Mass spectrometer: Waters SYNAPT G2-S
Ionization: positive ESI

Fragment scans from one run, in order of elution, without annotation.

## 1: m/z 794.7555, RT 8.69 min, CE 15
ions <- data.frame(peak_mz = c(792.620, 792.016, 789.241, 783.093, 778.749, 778.545, 768.032, 760.814, 754.039, 752.222, 719.173, 703.176, 702.521, 136.076, 133.102, 129.102, 120.081, 115.033, 110.072, 86.096, 84.081, 84.044),
  relInt = c(48, 76, 50, 61, 43, 41, 46, 45, 52, 43, 67, 43, 64, 50, 73, 81, 66, 100, 60, 58, 63, 41))

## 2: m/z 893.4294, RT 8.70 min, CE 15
ions <- data.frame(peak_mz = c(891.577, 890.582, 889.240, 874.498, 874.338, 872.048, 866.765, 866.620, 825.004, 819.537, 811.003, 806.645, 800.175, 789.588, 772.416, 772.275, 709.938, 136.077, 129.103, 120.080, 86.097, 84.080),
  relInt = c(69, 50, 60, 57, 65, 69, 68, 73, 56, 61, 51, 57, 54, 52, 66, 52, 80, 72, 82, 100, 88, 54))

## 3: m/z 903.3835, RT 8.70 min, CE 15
ions <- data.frame(peak_mz = c(898.173, 897.930, 893.574, 892.643, 883.623, 882.880, 871.168, 865.494, 864.175, 860.368, 858.520, 822.365, 821.124, 818.579, 799.878, 793.732, 778.987, 708.390, 136.076, 129.103, 120.081, 86.097),
  relInt = c(52, 48, 47, 50, 62, 65, 98, 52, 77, 54, 90, 48, 47, 47, 48, 100, 46, 44, 58, 56, 60, 57))

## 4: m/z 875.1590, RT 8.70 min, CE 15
ions <- data.frame(peak_mz = c(862.378, 860.697, 852.635, 848.685, 845.088, 837.592, 837.204, 814.051, 799.036, 792.559, 788.146, 785.032, 781.184, 779.756, 779.155, 771.512, 758.253, 717.884, 129.104, 120.081, 84.081, 70.065),
  relInt = c(48, 47, 47, 46, 86, 53, 74, 55, 71, 61, 100, 65, 53, 70, 57, 51, 68, 74, 62, 71, 54, 53))

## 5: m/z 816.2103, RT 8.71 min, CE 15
ions <- data.frame(peak_mz = c(810.975, 806.539, 802.012, 797.982, 794.584, 789.316, 785.240, 783.180, 775.039, 767.214, 751.977, 746.229, 739.810, 718.542, 691.549, 635.745, 213.958, 129.104, 120.081, 86.097, 84.082, 70.065),
  relInt = c(49, 77, 50, 48, 48, 72, 50, 83, 76, 63, 61, 78, 53, 56, 100, 78, 51, 61, 70, 77, 60, 52))

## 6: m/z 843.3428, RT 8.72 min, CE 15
ions <- data.frame(peak_mz = c(840.317, 829.962, 810.995, 810.494, 794.360, 787.226, 783.212, 583.536, 454.740, 221.252, 145.884, 120.081, 108.144, 107.054, 97.962, 97.005, 96.031, 88.072, 88.045, 68.081, 66.947, 64.923),
  relInt = c(61, 70, 56, 62, 62, 55, 74, 95, 62, 55, 87, 63, 81, 65, 57, 87, 64, 64, 100, 63, 64, 70))

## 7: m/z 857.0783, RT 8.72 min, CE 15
ions <- data.frame(peak_mz = c(852.679, 852.595, 851.961, 851.271, 848.539, 848.055, 846.750, 828.198, 809.984, 802.890, 771.806, 768.780, 738.516, 718.141, 159.091, 136.077, 129.102, 120.081, 110.072, 86.097, 84.082, 70.065),
  relInt = c(39, 62, 39, 61, 36, 45, 42, 37, 37, 34, 100, 35, 50, 35, 38, 87, 57, 61, 40, 64, 64, 44))

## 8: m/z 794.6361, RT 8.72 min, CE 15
ions <- data.frame(peak_mz = c(782.532, 777.926, 772.984, 766.469, 765.717, 763.960, 733.693, 732.629, 731.044, 730.203, 721.481, 717.434, 705.364, 675.347, 164.077, 129.103, 120.081, 110.071, 86.096, 84.081, 84.045, 70.065),
  relInt = c(46, 53, 42, 51, 47, 48, 46, 55, 58, 48, 48, 51, 42, 84, 74, 100, 82, 47, 84, 85, 45, 57))

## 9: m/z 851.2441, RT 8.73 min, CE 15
ions <- data.frame(peak_mz = c(844.468, 844.051, 842.445, 833.584, 828.488, 818.486, 802.181, 796.636, 790.510, 781.192, 776.046, 774.407, 764.898, 755.677, 748.458, 732.823, 694.026, 136.075, 129.103, 120.081, 86.097, 84.082),
  relInt = c(34, 40, 35, 63, 71, 46, 35, 52, 47, 34, 37, 37, 35, 100, 64, 52, 49, 72, 57, 57, 39, 49))

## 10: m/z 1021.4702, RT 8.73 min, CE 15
ions <- data.frame(peak_mz = c(1021.462, 1019.505, 1018.677, 1017.530, 1015.891, 1012.341, 1001.429, 990.613, 988.214, 966.687, 965.821, 965.453, 965.187, 962.074, 952.989, 947.005, 940.557, 932.130, 926.630, 907.622, 841.689, 300.110),
  relInt = c(100, 30, 42, 34, 48, 28, 36, 35, 37, 32, 35, 42, 33, 38, 38, 35, 29, 53, 32, 81, 45, 34))

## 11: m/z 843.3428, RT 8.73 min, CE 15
ions <- data.frame(peak_mz = c(839.880, 839.332, 813.690, 793.598, 779.170, 773.792, 755.926, 754.292, 747.209, 739.344, 737.402, 733.950, 731.737, 723.325, 720.677, 715.868, 684.346, 136.076, 129.103, 120.082, 86.097, 84.081),
  relInt = c(45, 68, 55, 42, 67, 47, 38, 37, 37, 48, 89, 48, 37, 47, 41, 41, 50, 100, 100, 75, 63, 50))

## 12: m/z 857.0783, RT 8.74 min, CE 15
ions <- data.frame(peak_mz = c(853.647, 848.383, 847.600, 846.821, 837.374, 833.277, 832.936, 832.371, 832.154, 817.161, 798.086, 792.090, 787.410, 783.946, 766.312, 750.814, 745.703, 129.102, 120.081, 110.072, 86.096, 84.081),
  relInt = c(45, 68, 100, 72, 52, 51, 46, 38, 36, 46, 47, 38, 49, 81, 59, 36, 45, 53, 71, 36, 69, 54))

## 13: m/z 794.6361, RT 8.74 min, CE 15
ions <- data.frame(peak_mz = c(792.594, 792.010, 791.981, 791.515, 782.730, 754.670, 750.105, 749.916, 742.346, 736.427, 717.930, 714.524, 708.279, 705.366, 703.382, 665.380, 159.092, 129.103, 120.082, 86.097, 84.081, 70.066),
  relInt = c(46, 41, 55, 42, 34, 66, 34, 34, 69, 33, 55, 45, 38, 36, 40, 37, 40, 86, 69, 67, 100, 32))

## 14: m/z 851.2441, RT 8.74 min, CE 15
ions <- data.frame(peak_mz = c(849.742, 848.628, 847.022, 842.114, 839.246, 838.802, 832.350, 822.676, 821.045, 815.067, 810.947, 768.882, 766.103, 748.952, 712.398, 709.472, 693.450, 136.076, 129.104, 120.081, 86.095, 84.081),
  relInt = c(61, 44, 77, 96, 64, 43, 53, 43, 100, 52, 46, 55, 48, 63, 51, 52, 56, 67, 69, 73, 48, 76))

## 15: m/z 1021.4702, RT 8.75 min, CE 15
ions <- data.frame(peak_mz = c(1021.472, 1019.256, 1019.224, 1018.223, 1017.586, 1013.993, 1013.017, 1011.418, 1009.703, 1003.395, 1000.606, 990.418, 971.095, 967.180, 935.841, 900.779, 890.043, 887.507, 869.482, 849.322, 809.351, 793.381),
  relInt = c(100, 94, 73, 59, 76, 64, 48, 59, 72, 77, 48, 48, 43, 43, 78, 55, 56, 51, 63, 50, 61, 58))

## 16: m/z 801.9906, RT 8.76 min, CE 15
ions <- data.frame(peak_mz = c(799.294, 789.728, 740.382, 738.932, 499.228, 496.488, 176.147, 160.908, 147.854, 121.081, 111.844, 107.052, 101.018, 91.114, 86.097, 84.926, 70.996, 69.037, 66.064, 62.023, 60.996, 59.949),
  relInt = c(86, 76, 95, 82, 51, 58, 58, 59, 63, 63, 53, 78, 76, 54, 59, 70, 61, 100, 60, 50, 63, 78))

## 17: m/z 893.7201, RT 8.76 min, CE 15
ions <- data.frame(peak_mz = c(893.721, 891.852, 890.858, 886.646, 875.009, 870.927, 842.957, 841.504, 840.577, 832.596, 811.587, 811.013, 796.427, 744.764, 194.064, 136.076, 129.103, 120.081, 93.880, 86.097, 84.117, 84.081),
  relInt = c(73, 56, 58, 77, 46, 42, 42, 46, 83, 43, 69, 70, 100, 74, 47, 41, 86, 48, 96, 96, 64, 61))

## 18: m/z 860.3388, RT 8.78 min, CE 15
ions <- data.frame(peak_mz = c(857.674, 849.364, 844.122, 841.689, 839.569, 831.304, 815.155, 813.516, 812.002, 809.890, 801.705, 788.048, 780.740, 762.250, 757.861, 737.496, 666.768, 506.293, 136.078, 129.103, 120.081, 86.097),
  relInt = c(43, 47, 48, 41, 48, 80, 100, 35, 41, 40, 37, 53, 42, 37, 48, 41, 38, 50, 50, 53, 79, 50))

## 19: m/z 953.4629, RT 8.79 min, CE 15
ions <- data.frame(peak_mz = c(946.589, 944.469, 942.023, 941.970, 936.865, 936.546, 899.177, 890.909, 884.250, 883.693, 857.635, 856.100, 850.866, 828.399, 807.899, 787.048, 785.007, 767.732, 749.321, 120.081, 86.097, 84.080),
  relInt = c(64, 55, 44, 100, 64, 51, 79, 47, 44, 60, 57, 77, 50, 48, 60, 72, 46, 52, 65, 50, 76, 44))

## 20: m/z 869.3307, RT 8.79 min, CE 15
ions <- data.frame(peak_mz = c(864.599, 861.266, 859.831, 852.580, 839.947, 839.228, 836.593, 833.583, 818.379, 818.023, 817.885, 803.008, 800.098, 787.474, 775.487, 747.920, 735.251, 676.757, 136.076, 120.081, 86.098, 84.081),
  relInt = c(48, 63, 65, 44, 100, 47, 48, 45, 48, 50, 50, 56, 53, 48, 46, 47, 64, 47, 64, 53, 49, 48))

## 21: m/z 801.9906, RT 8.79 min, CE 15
ions <- data.frame(peak_mz = c(799.885, 799.675, 798.635, 797.657, 795.465, 793.778, 785.358, 776.610, 773.385, 770.906, 760.179, 756.390, 752.768, 737.901, 727.768, 701.496, 159.092, 136.077, 129.103, 120.081, 86.096, 84.081),
  relInt = c(56, 61, 50, 40, 37, 73, 62, 100, 63, 77, 75, 42, 37, 39, 56, 35, 38, 81, 47, 48, 49, 66))

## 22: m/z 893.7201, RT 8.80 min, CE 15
ions <- data.frame(peak_mz = c(890.171, 889.837, 887.561, 885.340, 883.104, 865.789, 852.561, 839.254, 824.501, 816.863, 806.229, 781.148, 774.498, 770.122, 762.494, 756.625, 749.881, 727.145, 135.925, 129.103, 120.082, 86.096),
  relInt = c(54, 50, 82, 64, 80, 46, 47, 56, 48, 70, 51, 100, 46, 69, 56, 72, 61, 48, 96, 49, 50, 61))

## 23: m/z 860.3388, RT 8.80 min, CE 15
ions <- data.frame(peak_mz = c(857.087, 854.954, 854.694, 849.335, 848.730, 847.642, 836.878, 834.805, 831.390, 827.827, 820.011, 794.565, 773.714, 771.733, 770.410, 762.381, 688.492, 644.953, 129.104, 120.081, 84.081, 70.066),
  relInt = c(45, 53, 78, 52, 36, 37, 49, 100, 38, 43, 80, 41, 36, 39, 68, 34, 41, 43, 40, 42, 58, 44))

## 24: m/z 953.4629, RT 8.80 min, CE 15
ions <- data.frame(peak_mz = c(951.876, 950.908, 949.688, 939.933, 925.348, 925.228, 920.805, 906.641, 892.193, 888.614, 884.452, 882.589, 879.888, 874.465, 871.004, 863.130, 816.548, 811.880, 789.983, 129.103, 86.098, 70.066),
  relInt = c(81, 48, 84, 49, 88, 63, 55, 49, 68, 64, 53, 64, 67, 90, 85, 54, 76, 53, 100, 86, 95, 46))

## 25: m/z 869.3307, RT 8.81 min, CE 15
ions <- data.frame(peak_mz = c(867.823, 860.706, 856.063, 850.928, 829.208, 821.009, 819.610, 811.630, 798.232, 794.533, 750.459, 735.183, 733.169, 730.042, 729.644, 729.388, 722.320, 159.091, 136.076, 129.103, 120.081, 84.082),
  relInt = c(100, 52, 58, 53, 53, 71, 62, 70, 78, 58, 81, 64, 58, 61, 76, 60, 84, 57, 61, 75, 58, 92))

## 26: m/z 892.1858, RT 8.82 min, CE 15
ions <- data.frame(peak_mz = c(889.087, 887.637, 886.419, 883.000, 875.482, 873.192, 872.273, 870.262, 857.366, 852.354, 846.064, 838.418, 830.302, 827.656, 822.737, 811.621, 808.230, 162.075, 129.103, 122.099, 76.045, 66.000),
  relInt = c(43, 42, 50, 41, 36, 53, 65, 36, 100, 35, 33, 36, 47, 37, 34, 36, 44, 47, 62, 38, 43, 37))

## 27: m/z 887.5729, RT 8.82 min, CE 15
ions <- data.frame(peak_mz = c(885.926, 883.293, 876.490, 871.407, 865.500, 858.474, 840.415, 834.358, 831.862, 805.963, 802.973, 785.200, 736.866, 729.280, 711.325, 637.902, 136.077, 129.102, 120.080, 86.097, 84.081, 70.065),
  relInt = c(83, 58, 55, 63, 57, 66, 78, 91, 77, 54, 72, 55, 82, 81, 100, 57, 80, 52, 87, 61, 58, 54))

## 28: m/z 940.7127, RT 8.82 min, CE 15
ions <- data.frame(peak_mz = c(933.740, 933.244, 928.888, 927.729, 918.697, 916.980, 916.773, 909.871, 909.585, 907.833, 887.308, 857.675, 844.229, 840.847, 822.354, 799.969, 749.862, 734.743, 449.029, 129.103, 120.081, 86.097),
  relInt = c(65, 68, 53, 50, 54, 51, 77, 89, 56, 73, 55, 52, 53, 70, 56, 100, 50, 66, 76, 62, 60, 85))

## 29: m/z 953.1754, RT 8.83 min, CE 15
ions <- data.frame(peak_mz = c(951.635, 951.129, 949.626, 941.979, 941.902, 941.709, 940.313, 938.821, 935.473, 924.262, 896.936, 879.981, 863.223, 844.486, 828.623, 827.974, 824.498, 820.729, 802.104, 793.007, 664.436, 86.096),
  relInt = c(53, 51, 49, 60, 52, 62, 44, 69, 52, 77, 67, 53, 62, 54, 100, 49, 51, 54, 75, 51, 51, 50))

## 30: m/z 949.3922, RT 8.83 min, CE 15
ions <- data.frame(peak_mz = c(947.606, 947.195, 944.220, 942.005, 937.440, 937.144, 929.008, 920.832, 919.367, 912.184, 909.091, 907.477, 907.089, 906.069, 890.772, 890.204, 872.648, 850.185, 815.668, 788.303, 756.816, 129.102),
  relInt = c(61, 45, 51, 50, 48, 100, 54, 91, 59, 46, 44, 53, 75, 48, 55, 74, 90, 61, 72, 49, 49, 48))

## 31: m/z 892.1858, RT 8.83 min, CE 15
ions <- data.frame(peak_mz = c(890.472, 888.989, 882.627, 877.991, 877.965, 873.522, 858.847, 858.284, 856.827, 853.898, 837.057, 831.654, 830.204, 812.109, 793.618, 786.325, 136.077, 129.102, 120.081, 86.096, 84.082, 70.065),
  relInt = c(53, 45, 48, 62, 90, 71, 43, 100, 49, 47, 44, 54, 56, 52, 43, 45, 49, 85, 69, 78, 49, 53))

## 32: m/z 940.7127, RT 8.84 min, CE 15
ions <- data.frame(peak_mz = c(938.933, 932.335, 930.848, 930.546, 928.291, 918.131, 909.288, 901.384, 900.479, 894.466, 873.075, 870.126, 832.281, 805.097, 783.472, 748.457, 705.007, 640.780, 342.079, 136.076, 129.102, 120.081),
  relInt = c(100, 52, 72, 68, 57, 64, 52, 73, 52, 58, 51, 55, 50, 58, 86, 52, 70, 78, 93, 50, 70, 55))

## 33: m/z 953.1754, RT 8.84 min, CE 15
ions <- data.frame(peak_mz = c(951.462, 950.579, 949.973, 948.490, 947.915, 945.518, 944.298, 941.683, 926.985, 925.701, 922.407, 911.100, 903.940, 897.385, 896.959, 896.428, 886.850, 885.457, 875.716, 803.589, 120.081, 86.097),
  relInt = c(48, 90, 45, 43, 53, 44, 42, 56, 46, 92, 74, 52, 44, 47, 48, 92, 49, 100, 52, 48, 50, 55))

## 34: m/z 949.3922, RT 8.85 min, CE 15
ions <- data.frame(peak_mz = c(942.680, 938.481, 937.328, 925.623, 922.501, 919.144, 901.429, 896.745, 892.667, 892.284, 890.068, 888.295, 880.482, 865.735, 859.183, 816.564, 810.573, 795.352, 790.786, 680.537, 190.084, 129.101),
  relInt = c(44, 66, 86, 46, 100, 42, 42, 39, 39, 44, 54, 45, 54, 69, 63, 51, 75, 57, 76, 45, 51, 54))

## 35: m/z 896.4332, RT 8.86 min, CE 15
ions <- data.frame(peak_mz = c(891.277, 879.342, 879.214, 872.883, 866.194, 852.918, 831.574, 821.152, 805.342, 791.153, 760.812, 751.742, 156.093, 136.897, 96.114, 78.920, 73.903, 70.079, 64.971, 59.064, 58.010, 57.058),
  relInt = c(72, 100, 83, 58, 85, 80, 59, 99, 76, 92, 76, 71, 61, 72, 66, 72, 85, 78, 81, 93, 72, 56))

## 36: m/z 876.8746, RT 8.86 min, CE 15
ions <- data.frame(peak_mz = c(875.230, 869.797, 867.552, 866.889, 857.536, 853.994, 853.000, 844.580, 844.182, 833.208, 817.058, 814.115, 804.607, 782.315, 775.593, 746.980, 746.664, 712.736, 688.950, 129.103, 120.081, 86.097),
  relInt = c(56, 48, 69, 55, 49, 92, 81, 47, 52, 49, 77, 83, 71, 100, 88, 60, 60, 55, 59, 49, 94, 71))

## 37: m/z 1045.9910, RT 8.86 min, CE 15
ions <- data.frame(peak_mz = c(1041.471, 1032.381, 1032.241, 1031.395, 1029.547, 1025.699, 1025.374, 1025.057, 1024.992, 1023.968, 1023.455, 1017.791, 1005.865, 997.276, 994.867, 986.744, 968.985, 904.776, 902.140, 889.761, 868.731, 857.686),
  relInt = c(39, 68, 51, 39, 42, 55, 48, 44, 40, 61, 40, 58, 40, 54, 40, 41, 100, 55, 49, 45, 42, 42))

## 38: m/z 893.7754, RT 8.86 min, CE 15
ions <- data.frame(peak_mz = c(891.574, 889.979, 884.463, 883.324, 880.910, 880.012, 879.717, 879.516, 873.237, 839.801, 830.023, 814.894, 813.868, 787.389, 782.694, 717.933, 251.277, 129.103, 120.081, 86.097, 84.082, 84.044),
  relInt = c(41, 38, 54, 71, 42, 38, 64, 49, 53, 50, 51, 44, 79, 37, 39, 55, 52, 100, 78, 69, 60, 46))

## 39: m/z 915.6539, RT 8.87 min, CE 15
ions <- data.frame(peak_mz = c(913.880, 913.447, 909.578, 909.489, 909.268, 902.330, 883.135, 882.188, 875.487, 871.451, 861.066, 858.613, 856.228, 840.369, 804.775, 801.914, 772.766, 744.885, 655.922, 129.102, 120.082, 70.066),
  relInt = c(97, 53, 56, 66, 50, 59, 72, 63, 58, 100, 63, 62, 87, 48, 65, 55, 53, 90, 47, 54, 70, 63))

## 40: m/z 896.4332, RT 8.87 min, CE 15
ions <- data.frame(peak_mz = c(893.602, 887.516, 878.932, 864.594, 863.280, 862.487, 860.751, 856.627, 844.279, 823.719, 819.583, 818.610, 816.336, 815.436, 807.212, 777.079, 765.818, 129.104, 120.082, 86.096, 84.082, 70.066),
  relInt = c(100, 58, 41, 38, 52, 31, 38, 50, 34, 51, 40, 32, 36, 36, 34, 31, 36, 66, 48, 35, 37, 32))

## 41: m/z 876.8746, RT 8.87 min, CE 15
ions <- data.frame(peak_mz = c(873.134, 871.507, 863.145, 857.708, 847.597, 847.107, 842.149, 834.073, 815.648, 808.409, 807.180, 805.925, 801.403, 799.446, 794.247, 774.175, 734.538, 136.076, 129.103, 120.082, 86.097, 70.066),
  relInt = c(45, 70, 55, 49, 93, 57, 51, 70, 57, 50, 44, 100, 51, 47, 65, 56, 83, 71, 68, 67, 62, 45))

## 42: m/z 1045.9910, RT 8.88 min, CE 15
ions <- data.frame(peak_mz = c(1044.038, 1043.839, 1041.196, 1034.885, 1033.879, 1031.833, 1028.764, 1024.711, 1023.761, 1020.657, 1015.379, 1007.888, 978.144, 966.110, 951.276, 949.545, 908.590, 881.068, 861.835, 798.878, 737.305, 86.097),
  relInt = c(42, 44, 69, 66, 66, 100, 47, 47, 91, 55, 55, 53, 47, 60, 83, 49, 46, 69, 54, 46, 48, 46))

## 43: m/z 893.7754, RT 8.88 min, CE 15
ions <- data.frame(peak_mz = c(892.012, 891.839, 890.537, 885.352, 884.461, 879.343, 875.046, 869.323, 862.345, 856.702, 846.397, 841.569, 840.389, 829.255, 820.059, 804.416, 756.430, 287.078, 129.103, 120.081, 86.097, 84.045),
  relInt = c(46, 57, 36, 38, 41, 37, 35, 53, 47, 37, 36, 37, 72, 37, 37, 36, 35, 77, 100, 46, 48, 45))

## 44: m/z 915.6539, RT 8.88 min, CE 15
ions <- data.frame(peak_mz = c(906.259, 902.046, 895.919, 887.886, 882.080, 878.505, 865.874, 862.115, 847.266, 846.068, 829.164, 804.583, 800.421, 780.183, 757.898, 753.166, 740.377, 733.956, 708.311, 696.930, 129.101, 120.081),
  relInt = c(32, 43, 34, 38, 51, 65, 100, 36, 38, 40, 33, 53, 63, 53, 48, 48, 38, 43, 42, 52, 31, 51))

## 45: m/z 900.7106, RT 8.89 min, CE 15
ions <- data.frame(peak_mz = c(891.909, 891.365, 885.457, 883.162, 882.078, 878.787, 878.514, 877.317, 861.083, 857.746, 854.090, 846.625, 818.100, 795.652, 777.518, 338.195, 337.230, 152.130, 120.081, 63.023, 60.077, 50.926),
  relInt = c(74, 57, 41, 46, 100, 98, 52, 47, 41, 42, 76, 37, 45, 72, 38, 43, 41, 49, 48, 51, 61, 47))

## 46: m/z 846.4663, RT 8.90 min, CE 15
ions <- data.frame(peak_mz = c(841.740, 827.385, 826.176, 820.198, 803.919, 796.949, 796.377, 786.236, 773.738, 762.393, 756.336, 745.452, 745.270, 737.930, 732.364, 709.839, 709.647, 136.077, 129.102, 120.081, 86.097, 84.081),
  relInt = c(49, 78, 46, 60, 62, 44, 67, 63, 62, 44, 44, 49, 100, 45, 46, 44, 44, 46, 53, 77, 53, 79))

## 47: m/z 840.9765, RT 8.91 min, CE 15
ions <- data.frame(peak_mz = c(838.592, 837.447, 835.448, 834.906, 833.338, 832.565, 828.520, 828.103, 809.194, 806.181, 771.090, 770.031, 769.724, 758.738, 742.775, 671.104, 136.075, 129.102, 120.081, 86.097, 84.081, 70.066),
  relInt = c(46, 50, 69, 71, 55, 52, 63, 66, 46, 59, 70, 53, 59, 44, 56, 44, 52, 100, 87, 61, 71, 63))

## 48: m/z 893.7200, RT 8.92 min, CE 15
ions <- data.frame(peak_mz = c(893.718, 891.921, 882.164, 881.648, 875.671, 875.441, 873.191, 868.470, 868.292, 862.238, 842.245, 839.419, 830.802, 742.464, 737.440, 725.370, 713.446, 136.076, 129.103, 120.082, 86.097, 84.081),
  relInt = c(68, 49, 49, 91, 58, 100, 46, 51, 79, 57, 49, 74, 59, 60, 46, 52, 51, 60, 85, 89, 57, 48))

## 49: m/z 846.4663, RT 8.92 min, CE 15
ions <- data.frame(peak_mz = c(835.478, 835.365, 827.190, 822.883, 821.949, 813.942, 811.043, 808.938, 802.370, 794.599, 764.176, 757.368, 747.357, 731.778, 660.841, 584.774, 196.228, 136.077, 129.102, 120.082, 86.096, 84.081),
  relInt = c(44, 73, 62, 69, 64, 51, 53, 37, 35, 45, 40, 43, 42, 35, 34, 35, 100, 56, 50, 52, 48, 35))

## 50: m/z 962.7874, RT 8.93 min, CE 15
ions <- data.frame(peak_mz = c(958.952, 953.432, 950.239, 949.747, 936.901, 936.775, 932.735, 924.177, 922.090, 905.695, 876.608, 873.596, 868.603, 865.623, 865.219, 860.698, 808.247, 728.055, 144.043, 101.896, 80.088, 63.075),
  relInt = c(51, 46, 43, 48, 42, 66, 69, 43, 53, 42, 47, 42, 81, 44, 88, 53, 44, 44, 53, 48, 100, 66))

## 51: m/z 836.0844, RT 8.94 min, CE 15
ions <- data.frame(peak_mz = c(829.547, 820.900, 815.025, 810.359, 807.003, 785.785, 781.966, 768.745, 762.816, 744.577, 739.297, 711.360, 704.011, 262.007, 159.092, 136.076, 129.103, 120.080, 110.072, 84.081, 84.046, 70.065),
  relInt = c(60, 79, 100, 83, 50, 83, 53, 78, 43, 65, 75, 43, 41, 57, 43, 89, 75, 84, 51, 57, 55, 49))

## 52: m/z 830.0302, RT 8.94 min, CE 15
ions <- data.frame(peak_mz = c(828.049, 823.728, 819.713, 819.010, 818.765, 818.174, 816.018, 802.926, 796.406, 796.271, 792.042, 792.020, 776.482, 751.367, 733.460, 650.030, 136.076, 129.103, 120.081, 86.097, 84.082, 72.081),
  relInt = c(41, 51, 46, 42, 62, 51, 73, 70, 57, 41, 66, 47, 66, 44, 42, 55, 64, 81, 78, 100, 48, 55))

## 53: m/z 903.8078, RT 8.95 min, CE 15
ions <- data.frame(peak_mz = c(900.485, 892.239, 889.637, 888.072, 882.365, 868.716, 867.761, 863.082, 845.725, 844.052, 843.458, 828.804, 798.391, 791.982, 766.612, 765.380, 763.167, 693.406, 159.091, 120.081, 86.097, 84.082),
  relInt = c(45, 86, 66, 100, 56, 47, 55, 47, 68, 46, 42, 54, 55, 59, 56, 61, 81, 48, 46, 76, 58, 72))

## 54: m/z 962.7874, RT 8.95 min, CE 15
ions <- data.frame(peak_mz = c(960.059, 959.556, 958.459, 955.053, 954.510, 934.244, 930.592, 925.678, 924.623, 899.626, 894.782, 880.385, 863.810, 862.779, 862.092, 837.069, 829.452, 826.620, 766.084, 745.050, 120.081, 86.097),
  relInt = c(47, 46, 88, 49, 52, 59, 83, 60, 100, 50, 60, 85, 91, 55, 44, 47, 61, 70, 44, 50, 63, 74))

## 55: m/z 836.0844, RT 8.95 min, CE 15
ions <- data.frame(peak_mz = c(829.137, 828.752, 821.775, 819.678, 816.720, 812.759, 803.317, 795.261, 793.813, 792.939, 782.197, 772.837, 760.511, 751.922, 745.637, 698.371, 677.240, 136.075, 129.102, 120.081, 86.097, 84.081),
  relInt = c(87, 78, 59, 89, 41, 48, 79, 43, 43, 48, 70, 41, 41, 46, 77, 46, 43, 73, 60, 99, 100, 50))

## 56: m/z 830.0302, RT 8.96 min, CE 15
ions <- data.frame(peak_mz = c(828.150, 809.654, 802.676, 796.874, 778.516, 778.294, 775.072, 762.314, 756.851, 750.238, 735.043, 716.331, 707.233, 704.646, 701.166, 191.006, 159.092, 129.103, 120.081, 86.096, 84.082, 70.066),
  relInt = c(59, 52, 99, 68, 61, 100, 47, 42, 55, 57, 43, 52, 56, 59, 66, 81, 42, 62, 51, 64, 100, 72))

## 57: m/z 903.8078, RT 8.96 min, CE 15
ions <- data.frame(peak_mz = c(901.285, 898.953, 892.436, 890.876, 890.793, 878.555, 875.057, 873.634, 868.610, 867.320, 865.493, 851.126, 842.208, 830.201, 803.910, 788.662, 777.728, 136.077, 129.102, 120.082, 110.072, 86.097),
  relInt = c(40, 100, 85, 34, 40, 63, 35, 56, 33, 72, 34, 34, 43, 31, 35, 32, 38, 40, 49, 34, 33, 39))

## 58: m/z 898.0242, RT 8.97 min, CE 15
ions <- data.frame(peak_mz = c(895.775, 895.545, 875.773, 875.693, 872.773, 867.141, 851.239, 847.655, 821.610, 814.902, 809.419, 800.357, 777.686, 772.188, 736.072, 659.869, 633.435, 136.075, 129.103, 120.083, 110.072, 86.097),
  relInt = c(40, 55, 40, 42, 41, 59, 43, 71, 100, 48, 42, 67, 41, 57, 53, 45, 39, 47, 71, 44, 53, 40))

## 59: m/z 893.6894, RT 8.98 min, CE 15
ions <- data.frame(peak_mz = c(892.166, 891.971, 891.711, 889.885, 889.618, 885.619, 883.538, 877.107, 862.699, 858.596, 857.381, 856.099, 824.518, 821.602, 797.595, 783.587, 774.325, 748.920, 136.076, 129.103, 120.081, 86.097),
  relInt = c(100, 57, 60, 60, 80, 84, 51, 60, 59, 57, 51, 57, 52, 55, 98, 60, 58, 77, 70, 78, 86, 83))

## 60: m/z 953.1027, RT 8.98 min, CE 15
ions <- data.frame(peak_mz = c(951.505, 950.905, 949.897, 949.248, 949.081, 943.813, 939.369, 937.522, 933.985, 928.282, 926.883, 918.979, 915.131, 910.697, 910.545, 907.365, 876.512, 870.114, 781.655, 708.390, 129.934, 120.081),
  relInt = c(36, 49, 38, 37, 38, 39, 39, 52, 42, 42, 71, 33, 46, 56, 40, 40, 100, 67, 68, 51, 74, 35))

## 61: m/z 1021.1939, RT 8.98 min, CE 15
ions <- data.frame(peak_mz = c(1021.183, 1016.323, 1012.668, 1012.640, 1005.535, 988.002, 986.440, 984.163, 972.061, 954.779, 953.431, 943.693, 939.983, 909.477, 856.307, 837.583, 832.192, 822.690, 820.018, 814.021, 812.371, 680.895),
  relInt = c(51, 65, 32, 49, 35, 40, 36, 42, 32, 34, 35, 100, 32, 33, 38, 33, 32, 36, 33, 32, 37, 35))

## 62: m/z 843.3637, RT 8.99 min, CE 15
ions <- data.frame(peak_mz = c(843.369, 841.606, 839.161, 837.883, 823.294, 823.198, 819.934, 818.752, 811.201, 809.332, 802.724, 801.944, 795.189, 794.448, 789.192, 785.178, 764.578, 136.076, 129.102, 120.080, 86.096, 84.081),
  relInt = c(53, 96, 100, 35, 54, 48, 52, 34, 40, 55, 41, 39, 52, 35, 41, 57, 41, 42, 89, 68, 36, 82))

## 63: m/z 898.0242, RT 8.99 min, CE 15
ions <- data.frame(peak_mz = c(896.285, 895.707, 895.634, 894.967, 894.474, 892.050, 882.085, 877.450, 873.132, 871.175, 868.377, 858.858, 857.487, 848.798, 827.761, 800.255, 796.214, 782.407, 136.076, 120.081, 102.060, 86.097),
  relInt = c(100, 57, 61, 73, 59, 63, 60, 59, 77, 87, 61, 87, 96, 88, 81, 66, 66, 68, 59, 89, 58, 71))
